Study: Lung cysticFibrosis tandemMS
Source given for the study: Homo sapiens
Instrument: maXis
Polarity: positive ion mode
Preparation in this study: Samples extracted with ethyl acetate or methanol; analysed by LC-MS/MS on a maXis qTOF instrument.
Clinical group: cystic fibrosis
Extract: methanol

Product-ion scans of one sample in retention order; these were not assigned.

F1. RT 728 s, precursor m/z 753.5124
mass | rel_int
--- | ---
125.000 | 15
146.986 | 17
170.090 | 14
387.200 | 14
558.901 | 15
617.511 | 73
618.511 | 33
619.517 | 20
647.308 | 15
683.430 | 17
684.446 | 14
693.345 | 15
694.351 | 18
709.372 | 70
710.381 | 66
711.378 | 100
712.385 | 70
713.371 | 15

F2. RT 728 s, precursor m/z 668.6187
mass | rel_int
--- | ---
279.082 | 92
285.342 | 76
299.060 | 82
399.328 | 74
430.130 | 71
542.278 | 76
583.319 | 72
590.413 | 74
615.057 | 75
626.428 | 86
636.973 | 86
642.352 | 83
655.422 | 76
664.760 | 74
665.421 | 89
665.538 | 92
666.400 | 88
666.435 | 100

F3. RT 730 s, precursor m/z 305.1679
mass | rel_int
--- | ---
113.061 | 28
129.984 | 29
158.974 | 37
159.981 | 29
160.973 | 22
169.204 | 30
204.174 | 23
216.165 | 23
220.838 | 30
225.971 | 25
260.270 | 22
275.042 | 22
284.080 | 23
302.856 | 29
303.107 | 88
303.145 | 100

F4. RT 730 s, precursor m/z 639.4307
mass | rel_int
--- | ---
257.102 | 32
299.194 | 33
311.187 | 31
368.760 | 32
375.194 | 32
394.275 | 43
452.365 | 38
509.287 | 39
553.295 | 32
569.312 | 100
569.372 | 33
570.323 | 76
591.288 | 34
636.545 | 36
637.346 | 90
637.382 | 36
637.523 | 32
637.596 | 38

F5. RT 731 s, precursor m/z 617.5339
mass | rel_int
--- | ---
129.067 | 15
243.094 | 15
250.253 | 14
262.252 | 100
263.251 | 16
277.032 | 16
280.254 | 23
280.287 | 15
323.982 | 15
338.358 | 16
401.948 | 16
465.419 | 16
578.711 | 16
581.802 | 15
602.586 | 71
614.344 | 16
614.487 | 53
615.336 | 18

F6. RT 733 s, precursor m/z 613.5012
mass | rel_int
--- | ---
146.913 | 55
183.036 | 47
214.898 | 42
226.954 | 49
250.255 | 49
264.259 | 46
268.314 | 45
275.039 | 43
300.979 | 39
311.128 | 37
313.268 | 100
338.274 | 45
443.292 | 44
465.200 | 41
498.329 | 41
500.993 | 45
563.837 | 42
577.522 | 46

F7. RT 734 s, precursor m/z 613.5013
mass | rel_int
--- | ---
129.067 | 95
135.004 | 88
159.114 | 82
204.246 | 72
226.944 | 70
250.255 | 83
309.285 | 85
335.261 | 95
338.274 | 75
358.235 | 72
361.280 | 75
365.710 | 90
387.197 | 72
471.313 | 100
570.209 | 70
578.523 | 80
610.470 | 75
611.474 | 73

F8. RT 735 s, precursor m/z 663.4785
mass | rel_int
--- | ---
147.116 | 3
251.042 | 4
307.108 | 3
327.079 | 5
363.174 | 3
383.141 | 15
384.146 | 11
439.205 | 76
440.208 | 19
441.211 | 5
495.266 | 100
496.269 | 46
497.271 | 5
551.329 | 22
552.332 | 13
607.392 | 35
608.391 | 13
609.394 | 5

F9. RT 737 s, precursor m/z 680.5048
mass | rel_int
--- | ---
383.144 | 9
439.201 | 26
440.204 | 11
487.723 | 3
495.215 | 3
495.264 | 100
496.266 | 31
497.275 | 12
551.331 | 39
552.329 | 23
553.332 | 4
607.386 | 3
608.388 | 11
609.399 | 4
663.454 | 99
664.457 | 60
665.460 | 17
677.462 | 3

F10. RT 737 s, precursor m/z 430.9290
mass | rel_int
--- | ---
136.083 | 11
137.062 | 8
149.020 | 11
158.963 | 20
159.965 | 10
163.078 | 8
165.093 | 8
226.950 | 100
227.171 | 9
294.940 | 15
308.774 | 9
316.155 | 8
337.707 | 9
389.195 | 9
429.172 | 12
429.272 | 10
429.315 | 26
429.375 | 12

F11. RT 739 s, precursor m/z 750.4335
mass | rel_int
--- | ---
184.072 | 15
383.131 | 6
495.264 | 13
496.271 | 6
551.330 | 12
552.334 | 6
607.403 | 9
663.449 | 14
664.454 | 13
683.431 | 5
685.434 | 39
686.446 | 12
693.344 | 8
694.355 | 6
709.383 | 100
710.384 | 78
711.378 | 83
712.383 | 42

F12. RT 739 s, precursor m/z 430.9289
mass | rel_int
--- | ---
123.055 | 11
142.158 | 7
145.102 | 8
158.962 | 10
226.951 | 100
227.952 | 12
287.182 | 8
362.930 | 8
376.263 | 9
385.667 | 8
415.255 | 10
416.248 | 12
428.197 | 8
428.230 | 12
429.170 | 21
429.266 | 17
429.317 | 12
429.377 | 27

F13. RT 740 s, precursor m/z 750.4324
mass | rel_int
--- | ---
184.071 | 17
258.083 | 5
495.263 | 7
496.274 | 5
653.312 | 5
663.461 | 6
664.464 | 5
685.434 | 23
686.432 | 8
693.352 | 11
709.382 | 100
709.494 | 5
710.380 | 46
711.382 | 55
712.380 | 36
746.603 | 5
747.604 | 7
748.610 | 7

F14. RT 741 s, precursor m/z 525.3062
mass | rel_int
--- | ---
209.148 | 47
226.950 | 41
232.128 | 47
253.064 | 41
258.067 | 41
383.206 | 44
445.400 | 45
451.228 | 53
453.280 | 53
454.335 | 37
455.234 | 39
458.317 | 36
458.948 | 41
471.235 | 44
501.394 | 38
522.597 | 100
523.248 | 61
523.591 | 69

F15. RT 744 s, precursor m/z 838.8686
mass | rel_int
--- | ---
146.980 | 24
158.966 | 20
173.078 | 100
184.075 | 20
226.950 | 90
229.007 | 15
265.964 | 22
362.926 | 34
430.912 | 20
566.885 | 33
634.884 | 16
639.391 | 15
702.873 | 28
768.577 | 16
769.587 | 14
772.481 | 14
781.606 | 17
836.589 | 25

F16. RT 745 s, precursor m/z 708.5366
mass | rel_int
--- | ---
439.205 | 24
495.266 | 74
496.266 | 30
551.331 | 37
552.334 | 23
607.391 | 25
608.390 | 24
639.400 | 8
642.575 | 15
643.526 | 57
644.528 | 23
644.577 | 10
645.530 | 11
663.453 | 100
663.538 | 9
664.453 | 72
665.457 | 17
705.559 | 9

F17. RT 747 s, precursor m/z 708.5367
mass | rel_int
--- | ---
311.289 | 8
439.205 | 15
440.197 | 9
495.265 | 100
496.270 | 31
497.267 | 10
551.328 | 46
552.334 | 18
607.388 | 17
642.589 | 8
643.528 | 60
644.529 | 22
663.455 | 45
664.458 | 27
669.277 | 8
705.570 | 8
706.480 | 10
706.807 | 8

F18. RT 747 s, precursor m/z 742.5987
mass | rel_int
--- | ---
108.048 | 10
146.985 | 9
158.969 | 10
171.893 | 11
184.073 | 100
211.147 | 9
226.950 | 21
265.959 | 9
283.272 | 10
313.272 | 9
430.925 | 10
469.925 | 11
538.519 | 15
555.296 | 10
617.320 | 9
672.624 | 12
713.666 | 9
740.536 | 11

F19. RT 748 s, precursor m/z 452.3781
mass | rel_int
--- | ---
122.094 | 60
149.028 | 62
156.074 | 54
187.055 | 69
231.083 | 76
261.137 | 56
317.955 | 61
354.131 | 62
365.120 | 56
381.298 | 98
382.298 | 100
393.209 | 58
399.077 | 60
411.436 | 59
419.239 | 65
419.750 | 60
449.298 | 56
450.190 | 67

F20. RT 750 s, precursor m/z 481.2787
mass | rel_int
--- | ---
145.098 | 56
158.963 | 49
173.075 | 55
214.073 | 51
291.144 | 51
293.168 | 52
334.988 | 56
352.694 | 54
395.208 | 48
420.876 | 49
441.302 | 97
442.303 | 91
448.270 | 48
462.269 | 47
478.287 | 63
478.396 | 55
479.251 | 100
479.271 | 56

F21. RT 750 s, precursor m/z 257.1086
mass | rel_int
--- | ---
132.986 | 100
133.085 | 69
133.954 | 69
167.086 | 87
211.123 | 84
239.149 | 84
246.936 | 54
247.089 | 63
255.081 | 69

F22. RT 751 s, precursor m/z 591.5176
mass | rel_int
--- | ---
164.092 | 2
292.273 | 2
371.169 | 2
425.877 | 2
435.244 | 2
448.703 | 2
471.282 | 2
525.307 | 3
538.151 | 2
547.341 | 2
552.824 | 2
556.399 | 2
588.034 | 2
588.909 | 2
589.416 | 2
589.455 | 2
589.579 | 2
591.516 | 100
